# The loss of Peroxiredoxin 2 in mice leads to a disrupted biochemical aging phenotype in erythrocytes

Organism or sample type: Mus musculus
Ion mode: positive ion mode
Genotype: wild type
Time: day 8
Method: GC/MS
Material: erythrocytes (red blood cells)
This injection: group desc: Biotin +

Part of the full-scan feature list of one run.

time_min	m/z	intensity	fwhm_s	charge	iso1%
6.50	131.2	6.8e4	2	-	-
6.50	174.2	1.9e5	1	1	19
6.51	341.3	6.1e4	2	-	-
6.54	85.8	1.1e5	2	-	-
6.54	266.3	9.4e4	2	-	-
6.54	153.1	6.9e4	2	-	-
6.54	55.1	2.8e5	1	-	-
6.54	124.1	2.5e5	2	-	-
6.54	71.2	2.4e5	2	-	-
6.54	280.7	2.1e5	1	-	-
6.54	209.2	2.0e5	2	-	-
6.54	78.0	1.8e5	1	-	-
6.54	120.1	1.7e5	1	-	-
6.54	123.1	1.7e5	1	-	-
6.54	86.2	1.7e5	2	-	-
6.54	76.1	1.6e5	1	-	-
6.54	168.5	1.6e5	2	-	-
6.54	133.2	1.4e5	2	-	-
6.54	59.1	1.3e5	1	-	-
6.54	112.0	1.1e5	1	-	-
6.54	175.1	1.0e5	1	-	-
6.54	145.8	9.4e4	4	-	-
6.54	165.0	9.3e4	2	-	-
6.54	79.0	8.9e4	1	-	-
6.54	80.0	8.5e4	2	-	-
6.54	66.1	8.4e4	2	-	-
6.54	145.0	7.6e4	1	-	-
6.54	183.1	6.8e4	1	-	-
6.54	67.1	6.7e4	2	-	-
6.54	142.1	6.3e4	1	-	-
6.54	171.2	6.2e4	1	-	-
6.55	54.1	2.9e5	1	-	-
6.55	82.1	2.6e5	2	-	-
6.55	198.3	2.6e5	2	1	14
6.55	281.2	2.5e5	2	-	-
6.55	212.2	2.5e5	1	-	-
6.55	95.1	2.5e5	1	-	-
6.55	81.1	2.1e5	2	-	-
6.55	162.1	2.0e5	1	-	-
6.55	58.1	2.0e5	1	-	-
6.55	109.1	1.9e5	1	-	-
6.55	83.1	1.8e5	1	-	-
6.55	193.1	1.8e5	2	1	23
6.55	57.1	1.7e5	1	-	-
6.55	84.1	1.6e5	1	-	-
6.55	163.2	1.6e5	1	1	19
6.55	197.2	1.6e5	2	-	-
6.55	71.0	1.6e5	2	-	-
6.55	119.0	1.4e5	1	-	-
6.55	117.0	1.4e5	2	-	-
6.55	170.2	1.4e5	1	-	-
6.55	113.2	1.4e5	1	-	-
6.55	85.0	1.3e5	2	-	-
6.55	185.2	1.3e5	1	1	13
6.55	143.1	1.3e5	1	-	-
6.55	110.1	1.2e5	2	-	-
6.55	137.1	1.1e5	1	-	-
6.55	141.1	1.0e5	1	-	-
6.55	189.2	9.5e4	2	-	-
6.55	106.2	9.4e4	2	-	-
6.55	63.1	9.3e4	1	-	-
6.55	165.3	9.1e4	2	-	-
6.55	99.1	8.7e4	2	-	-
6.55	139.1	8.7e4	1	-	-
6.55	160.9	8.2e4	1	-	-
6.55	53.1	7.8e4	1	-	-
6.55	100.2	7.7e4	2	-	-
6.55	280.2	7.6e4	2	-	-
6.55	210.4	7.5e4	3	-	-
6.55	168.1	7.4e4	1	-	-
6.55	103.1	7.4e4	2	-	-
6.55	87.1	7.3e4	1	-	-
6.55	176.1	7.3e4	2	-	-
6.55	101.9	7.1e4	2	-	-
6.55	184.2	7.0e4	1	-	-
6.55	138.1	6.9e4	1	-	-
6.55	239.2	6.9e4	1	-	-
6.55	116.1	6.7e4	2	-	-
6.55	151.1	6.1e4	1	-	-
6.55	114.0	1.3e5	2	-	-
6.55	145.4	1.0e5	2	-	-
6.55	106.1	9.1e4	1	-	-
6.55	251.3	8.1e4	2	-	-
6.55	115.1	7.7e4	1	-	-
6.55	265.2	6.9e4	3	-	-
6.55	108.1	6.3e4	3	-	-
6.55	299.2	9.1e4	1	-	-
6.59	208.9	6.6e4	3	-	-
6.59	145.2	6.2e4	1	-	-
6.59	115.3	6.1e4	2	-	-
6.59	117.1	6.8e4	1	-	-
6.60	192.3	7.7e4	1	-	-
6.60	188.2	7.2e4	3	-	-
6.60	68.5	6.1e4	2	-	-
6.62	146.6	1.7e5	2	-	-
6.64	98.3	9.8e4	1	-	-
6.64	71.2	6.5e4	3	-	-
6.65	267.1	6.2e4	1	-	-
6.65	281.2	1.9e5	2	-	-
6.65	208.3	1.1e5	2	-	-
6.65	120.1	7.4e4	2	-	-
6.66	82.1	1.5e5	1	-	-
6.66	76.1	1.3e5	2	-	-
6.66	466.2	9.2e4	2	-	-
6.66	191.2	8.8e4	2	-	-
6.66	133.3	6.5e4	3	-	-
6.66	68.1	6.2e4	2	-	-
6.66	146.3	1.4e5	2	-	-
6.66	282.2	1.3e5	1	1	24
6.66	70.2	1.2e5	1	-	-
6.66	97.2	6.8e4	2	-	-
6.66	188.2	6.4e4	1	-	-
6.67	74.2	1.1e5	3	-	-
6.67	96.0	8.8e4	3	-	-
6.67	205.2	6.2e4	2	-	-
6.69	149.1	7.3e4	3	-	-
6.70	209.2	9.5e4	1	-	-
6.70	206.6	1.5e5	2	-	-
6.72	76.7	1.1e5	1	-	-
6.72	110.0	7.6e4	1	-	-
6.72	77.7	6.1e4	1	-	-
6.72	192.3	7.7e4	2	-	-
6.73	267.1	7.3e4	1	-	-
6.75	146.5	1.5e5	1	-	-
6.75	133.1	8.4e4	3	-	-
6.75	71.1	7.9e4	2	-	-
6.75	248.2	7.4e4	1	-	-
6.75	58.1	6.8e4	4	-	-
6.76	191.1	1.8e5	3	-	-
6.76	410.0	1.7e5	1	-	-
6.76	322.1	1.1e5	1	-	-
6.76	283.1	1.1e5	1	-	-
6.76	296.2	9.3e4	2	-	-
6.76	229.0	8.5e4	1	-	-
6.76	412.3	8.3e4	1	-	-
6.76	411.3	8.0e4	1	-	-
6.76	186.2	7.7e4	1	-	-
6.76	253.0	7.1e4	1	-	-
6.76	299.9	6.5e4	2	-	-
6.76	77.0	2.7e5	3	-	-
6.76	281.2	2.6e5	1	1	32
6.76	224.9	1.4e5	1	-	-
6.76	148.2	1.3e5	3	-	-
6.76	211.1	1.2e5	2	-	-
6.76	265.1	9.0e4	2	-	-
6.76	59.1	8.8e4	3	-	-
6.76	410.4	8.8e4	2	-	-
6.76	203.2	8.4e4	1	-	-
6.76	225.3	8.3e4	1	-	-
6.76	190.2	7.9e4	3	-	-
6.76	204.6	7.5e4	2	-	-
6.76	70.0	7.1e4	3	-	-
6.76	68.3	6.1e4	2	-	-
6.77	193.2	1.3e5	1	-	-
6.77	221.3	8.6e4	3	-	-
6.77	248.7	7.2e4	3	-	-
6.77	149.1	6.6e4	7	-	-
6.77	280.2	1.3e5	2	-	-
6.77	247.8	6.1e4	1	-	-
6.78	209.1	2.9e5	2	-	-
6.78	168.0	2.2e5	2	-	-
6.78	279.1	1.7e5	2	-	-
6.78	294.3	1.3e5	2	-	-
6.78	249.1	9.6e4	2	-	-
6.78	297.2	8.5e4	3	-	-
6.78	131.0	8.2e4	2	-	-
6.78	100.1	1.1e5	2	-	-
6.78	168.3	1.0e5	2	-	-
6.78	278.2	7.6e4	1	-	-
6.78	145.9	6.9e4	1	-	-
6.78	189.1	6.6e4	2	-	-
6.79	120.0	9.6e4	2	-	-
6.79	188.0	6.6e4	2	-	-
6.79	144.2	6.2e4	3	-	-
6.79	121.2	1.6e5	1	-	-
6.79	96.1	6.2e4	4	-	-
6.79	68.6	6.1e4	1	-	-
6.81	188.3	6.9e4	4	-	-
6.82	190.6	6.4e4	3	-	-
6.82	86.3	9.4e4	3	-	-
6.82	131.1	8.3e4	1	-	-
6.82	282.3	6.8e4	1	-	-
6.82	86.1	2.5e5	2	-	-
6.83	85.7	9.5e4	2	-	-
6.83	56.1	8.4e4	1	-	-
6.83	193.1	7.8e4	2	1	13
6.83	280.9	7.7e4	3	-	-
6.83	66.1	6.1e4	3	-	-
6.87	146.6	2.2e5	2	-	-
6.87	221.2	7.5e4	2	-	-
6.87	266.9	6.4e4	2	-	-
6.89	120.0	6.3e4	3	-	-
6.89	96.2	9.6e4	1	-	-
6.90	146.0	6.7e4	2	-	-
6.91	71.1	6.1e4	2	-	-
6.91	148.0	1.4e5	2	-	-
6.91	133.0	1.3e5	3	1	18
6.91	278.2	1.1e5	1	-	-
6.91	56.1	9.1e4	1	-	-
6.92	188.2	2.2e5	1	-	-
